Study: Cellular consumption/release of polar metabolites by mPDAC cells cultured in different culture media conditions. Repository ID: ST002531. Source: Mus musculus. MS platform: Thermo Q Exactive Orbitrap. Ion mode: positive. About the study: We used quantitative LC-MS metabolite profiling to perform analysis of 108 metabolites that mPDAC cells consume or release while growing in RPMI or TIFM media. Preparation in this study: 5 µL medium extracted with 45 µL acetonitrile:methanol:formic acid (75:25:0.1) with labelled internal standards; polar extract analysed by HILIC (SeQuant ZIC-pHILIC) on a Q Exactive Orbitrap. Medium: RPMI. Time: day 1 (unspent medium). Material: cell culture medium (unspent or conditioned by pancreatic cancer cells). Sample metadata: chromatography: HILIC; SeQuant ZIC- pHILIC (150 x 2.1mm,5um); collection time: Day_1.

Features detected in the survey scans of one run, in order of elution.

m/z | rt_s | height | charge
183.975 | 847 | 4.5e4 | -
216.067 | 847 | 4.4e4 | -
147.107 | 848 | 4.1e5 | -
231.070 | 848 | 1.7e5 | -
212.085 | 848 | 1.1e5 | -
147.129 | 848 | 7.5e4 | -
135.103 | 848 | 6.1e4 | -
174.186 | 848 | 4.6e4 | -
315.254 | 848 | 4.4e4 | -
85.084 | 848 | 4.2e4 | -
130.081 | 849 | 1.8e5 | -
147.131 | 849 | 1.4e5 | -
638.223 | 849 | 7.5e4 | -
297.042 | 849 | 5.9e4 | -
130.073 | 849 | 5.4e4 | -
198.124 | 849 | 4.6e4 | -
220.926 | 849 | 4.4e4 | -
130.092 | 850 | 1.5e5 | -
129.076 | 850 | 6.3e4 | -
250.052 | 850 | 6.1e4 | -
274.995 | 852 | 6.3e4 | -
167.082 | 852 | 4.3e4 | -
225.091 | 853 | 8.2e4 | -
198.113 | 853 | 7.8e4 | -
137.083 | 853 | 4.4e4 | -
203.103 | 853 | 4.1e4 | -
262.125 | 854 | 4.3e4 | -
215.095 | 855 | 5.6e4 | -
136.062 | 855 | 5.3e4 | -
221.017 | 855 | 4.5e4 | -
300.202 | 856 | 5.1e4 | -
335.105 | 856 | 4.0e4 | -
151.097 | 858 | 6.8e4 | -
378.901 | 859 | 4.1e4 | -
128.954 | 860 | 4.6e5 | -
130.108 | 860 | 7.7e4 | -
463.670 | 860 | 5.1e4 | -
322.911 | 861 | 9.8e4 | -
865.300 | 861 | 7.2e4 | -
119.040 | 861 | 7.0e4 | -
97.992 | 861 | 5.5e4 | -
70.065 | 862 | 5.1e5 | -
143.040 | 862 | 1.5e5 | -
157.108 | 862 | 1.5e5 | -
73.064 | 862 | 8.5e4 | -
115.618 | 862 | 4.4e4 | -
128.709 | 864 | 6.3e4 | -
159.096 | 865 | 1.4e5 | -
335.084 | 865 | 1.4e5 | -
213.094 | 865 | 1.1e5 | -
181.162 | 865 | 9.2e4 | -
149.024 | 865 | 8.9e4 | -
341.050 | 865 | 8.3e4 | -
175.070 | 866 | 1.4e5 | -
250.890 | 866 | 1.0e5 | -
175.154 | 867 | 2.1e5 | -
175.166 | 867 | 1.7e5 | -
70.064 | 867 | 1.1e5 | -
82.646 | 867 | 6.5e4 | -
464.237 | 868 | 1.6e5 | -
506.438 | 868 | 1.3e5 | -
238.181 | 870 | 2.1e5 | -
74.024 | 870 | 2.0e5 | -
264.962 | 870 | 1.5e5 | -
94.340 | 870 | 1.1e5 | -
638.218 | 871 | 3.8e5 | -
87.079 | 871 | 2.0e5 | -
175.089 | 872 | 5.1e5 | -
157.108 | 872 | 2.8e5 | -
400.244 | 872 | 2.1e5 | -
108.151 | 872 | 1.5e5 | -
181.150 | 873 | 4.3e5 | -
175.084 | 873 | 4.0e5 | -
253.097 | 873 | 3.2e5 | -
214.100 | 873 | 2.2e5 | -
98.818 | 873 | 1.8e5 | -
115.975 | 873 | 1.8e5 | -
97.534 | 873 | 1.5e5 | -
96.145 | 873 | 1.5e5 | -
107.608 | 873 | 1.3e5 | -
181.128 | 874 | 3.7e5 | -
181.162 | 874 | 3.5e5 | -
523.458 | 874 | 2.9e5 | -
290.270 | 874 | 2.2e5 | -
98.002 | 874 | 1.4e5 | -
85.261 | 874 | 1.4e5 | -
93.019 | 874 | 1.3e5 | -
119.963 | 874 | 1.2e5 | -
81.207 | 874 | 1.1e5 | -
164.113 | 876 | 5.0e5 | -
135.115 | 876 | 4.1e5 | -
74.024 | 876 | 3.2e5 | -
73.064 | 876 | 3.1e5 | -
211.764 | 876 | 2.1e5 | -
74.079 | 876 | 2.1e5 | -
173.116 | 876 | 2.0e5 | -
312.402 | 876 | 1.9e5 | -
79.029 | 876 | 1.5e5 | -
74.239 | 876 | 1.4e5 | -
219.109 | 877 | 5.0e5 | -
865.316 | 877 | 4.0e5 | -
159.496 | 877 | 3.3e5 | -
159.613 | 877 | 2.8e5 | -
384.586 | 877 | 2.3e5 | -
168.776 | 877 | 2.2e5 | -
162.562 | 877 | 2.0e5 | -
133.074 | 877 | 1.8e5 | -
257.169 | 877 | 1.6e5 | -
74.226 | 877 | 1.1e5 | -
219.083 | 878 | 6.4e5 | -
159.553 | 878 | 6.3e5 | -
179.133 | 878 | 3.3e5 | -
377.233 | 878 | 3.2e5 | -
294.448 | 878 | 2.5e5 | -
256.784 | 878 | 2.2e5 | -
350.413 | 878 | 2.1e5 | -
184.731 | 878 | 2.1e5 | -
437.020 | 878 | 2.1e5 | -
144.157 | 878 | 2.1e5 | -
232.648 | 878 | 2.0e5 | -
109.809 | 878 | 2.0e5 | -
104.427 | 878 | 1.9e5 | -
79.115 | 878 | 1.9e5 | -
541.364 | 878 | 1.7e5 | -
152.945 | 878 | 1.7e5 | -
130.864 | 878 | 1.6e5 | -
141.667 | 878 | 1.6e5 | -
112.087 | 878 | 1.6e5 | -
113.827 | 878 | 1.5e5 | -
662.500 | 879 | 3.5e5 | -
159.493 | 879 | 3.4e5 | -
753.792 | 879 | 3.2e5 | -
250.888 | 879 | 2.5e5 | -
392.227 | 879 | 2.5e5 | -
469.810 | 879 | 2.4e5 | -
131.130 | 879 | 2.3e5 | -
138.038 | 879 | 2.2e5 | -
136.105 | 879 | 2.1e5 | -
264.963 | 879 | 2.1e5 | -
638.337 | 879 | 2.0e5 | -
169.395 | 879 | 2.0e5 | -
301.951 | 879 | 2.0e5 | -
158.611 | 879 | 1.9e5 | -
121.088 | 879 | 1.9e5 | -
94.785 | 879 | 1.8e5 | -
128.709 | 879 | 1.7e5 | -
80.151 | 879 | 1.7e5 | -
90.042 | 879 | 1.6e5 | -
88.801 | 879 | 1.6e5 | -
608.136 | 879 | 1.5e5 | -
77.766 | 879 | 1.5e5 | -
87.603 | 879 | 1.4e5 | -
90.458 | 879 | 1.4e5 | -
82.284 | 879 | 1.4e5 | -
133.821 | 879 | 1.3e5 | -
80.499 | 879 | 1.3e5 | -
91.725 | 879 | 1.2e5 | -
523.467 | 880 | 3.2e5 | -
662.509 | 880 | 3.2e5 | -
424.002 | 880 | 2.6e5 | -
192.272 | 880 | 2.4e5 | -
115.982 | 880 | 2.0e5 | -
74.219 | 880 | 2.0e5 | -
115.618 | 880 | 1.9e5 | -
165.625 | 880 | 1.9e5 | -
149.338 | 880 | 1.7e5 | -
88.810 | 880 | 1.7e5 | -
340.644 | 880 | 1.6e5 | -
106.000 | 880 | 1.5e5 | -
113.241 | 880 | 1.4e5 | -
74.852 | 880 | 1.3e5 | -
175.058 | 881 | 5.9e5 | -
424.090 | 881 | 4.0e5 | -
350.235 | 881 | 3.6e5 | -
553.919 | 881 | 3.5e5 | -
203.121 | 881 | 3.3e5 | -
586.860 | 881 | 2.5e5 | -
173.137 | 881 | 2.5e5 | -
92.482 | 881 | 2.2e5 | -
245.196 | 881 | 2.0e5 | -
115.989 | 881 | 1.8e5 | -
117.451 | 881 | 1.8e5 | -
395.816 | 881 | 1.8e5 | -
566.680 | 881 | 1.7e5 | -
107.608 | 881 | 1.7e5 | -
75.486 | 881 | 1.5e5 | -
93.455 | 881 | 1.3e5 | -
157.109 | 883 | 5.6e5 | -
159.555 | 883 | 5.6e5 | -
177.120 | 883 | 5.4e5 | -
180.160 | 883 | 2.6e5 | -
216.328 | 883 | 2.5e5 | -
341.052 | 883 | 2.3e5 | -
197.556 | 883 | 2.1e5 | -
287.219 | 883 | 1.9e5 | -
221.040 | 883 | 1.9e5 | -
152.946 | 883 | 1.8e5 | -
97.533 | 883 | 1.8e5 | -
119.328 | 883 | 1.7e5 | -
99.431 | 883 | 1.7e5 | -
86.032 | 883 | 1.6e5 | -
150.225 | 883 | 1.6e5 | -
103.912 | 883 | 1.4e5 | -
183.144 | 884 | 5.3e5 | -
424.008 | 884 | 2.5e5 | -
182.146 | 884 | 2.3e5 | -
411.559 | 884 | 1.9e5 | -
115.992 | 884 | 1.7e5 | -
175.148 | 885 | 6.6e5 | -
350.419 | 885 | 2.5e5 | -
155.107 | 885 | 1.7e5 | -
125.920 | 885 | 1.5e5 | -
71.804 | 885 | 1.3e5 | -
121.251 | 885 | 1.3e5 | -
181.116 | 886 | 1.8e5 | -
104.427 | 886 | 1.4e5 | -
98.821 | 887 | 1.3e5 | -
119.040 | 887 | 1.1e5 | -
87.079 | 889 | 2.6e5 | -
188.444 | 889 | 1.6e5 | -
464.231 | 889 | 1.5e5 | -
74.229 | 889 | 1.4e5 | -
175.151 | 890 | 4.4e5 | -
136.043 | 890 | 1.2e5 | -
96.145 | 891 | 9.3e4 | -
159.495 | 892 | 1.6e5 | -
464.216 | 892 | 1.4e5 | -
638.336 | 892 | 9.6e4 | -
341.049 | 893 | 1.0e5 | -
159.555 | 895 | 2.8e5 | -
175.071 | 895 | 1.4e5 | -
253.097 | 896 | 2.4e5 | -
216.327 | 896 | 1.1e5 | -
137.984 | 896 | 8.3e4 | -
115.618 | 896 | 8.2e4 | -
149.024 | 897 | 9.1e4 | -
117.066 | 898 | 6.2e4 | -
159.495 | 899 | 9.8e4 | -
553.932 | 901 | 9.0e4 | -
85.209 | 901 | 6.5e4 | -
89.071 | 901 | 4.4e4 | -
175.059 | 902 | 1.1e5 | -
86.420 | 902 | 5.5e4 | -
424.094 | 903 | 1.5e5 | -
523.454 | 903 | 6.6e4 | -
173.104 | 903 | 6.0e4 | -
131.163 | 903 | 5.6e4 | -
175.067 | 903 | 5.5e4 | -
74.221 | 903 | 4.1e4 | -
638.238 | 904 | 1.1e5 | -
335.086 | 904 | 1.1e5 | -
144.066 | 904 | 6.8e4 | -
159.498 | 904 | 6.4e4 | -
72.081 | 904 | 6.0e4 | -
85.222 | 904 | 4.4e4 | -
753.779 | 905 | 6.4e4 | -
158.611 | 905 | 5.7e4 | -
197.555 | 905 | 5.5e4 | -
340.643 | 906 | 6.6e4 | -
98.822 | 906 | 6.6e4 | -
133.820 | 906 | 4.2e4 | -
175.155 | 908 | 1.2e5 | -
212.106 | 908 | 8.3e4 | -
238.200 | 908 | 7.4e4 | -
330.203 | 908 | 5.2e4 | -
175.181 | 909 | 9.2e4 | -
336.327 | 909 | 6.8e4 | -
115.087 | 909 | 5.6e4 | -
141.066 | 909 | 4.7e4 | -
140.082 | 909 | 4.4e4 | -
175.085 | 910 | 1.2e5 | -
271.441 | 910 | 5.3e4 | -
350.414 | 910 | 5.0e4 | -
469.807 | 910 | 4.5e4 | -
753.794 | 911 | 4.5e4 | -
119.329 | 911 | 4.0e4 | -
152.946 | 912 | 4.6e4 | -
411.561 | 912 | 4.0e4 | -
106.046 | 914 | 4.2e4 | -
175.135 | 915 | 1.3e5 | -
157.109 | 915 | 1.1e5 | -
401.248 | 915 | 4.9e4 | -
257.223 | 915 | 4.2e4 | -
259.118 | 915 | 4.1e4 | -
335.113 | 916 | 5.8e4 | -
175.111 | 918 | 6.1e5 | -
142.123 | 920 | 4.3e4 | -
259.170 | 922 | 8.0e4 | -
130.107 | 922 | 7.7e4 | -
553.921 | 922 | 4.4e4 | -
638.212 | 922 | 4.3e4 | -
212.106 | 923 | 6.4e4 | -
335.086 | 923 | 4.9e4 | -
129.114 | 933 | 5.2e4 | -
424.127 | 933 | 4.5e4 | -
212.084 | 935 | 8.0e4 | -
219.109 | 938 | 5.3e4 | -
175.096 | 941 | 1.1e5 | -
424.095 | 941 | 4.8e4 | -
212.085 | 945 | 6.8e4 | -
159.550 | 945 | 4.5e4 | -
70.065 | 949 | 5.7e4 | -
284.871 | 950 | 5.9e4 | -
274.960 | 951 | 9.9e4 | -
325.897 | 951 | 4.3e4 | -
262.889 | 952 | 7.2e4 | -
279.915 | 954 | 4.5e4 | -
257.933 | 955 | 2.0e5 | -
354.926 | 955 | 4.1e4 | -
337.900 | 957 | 4.5e4 | -
70.065 | 962 | 4.4e4 | -
74.097 | 967 | 3.5e5 | -
159.552 | 967 | 4.0e4 | -
212.106 | 968 | 8.0e4 | -
175.113 | 973 | 7.9e4 | -
159.549 | 979 | 4.2e4 | -
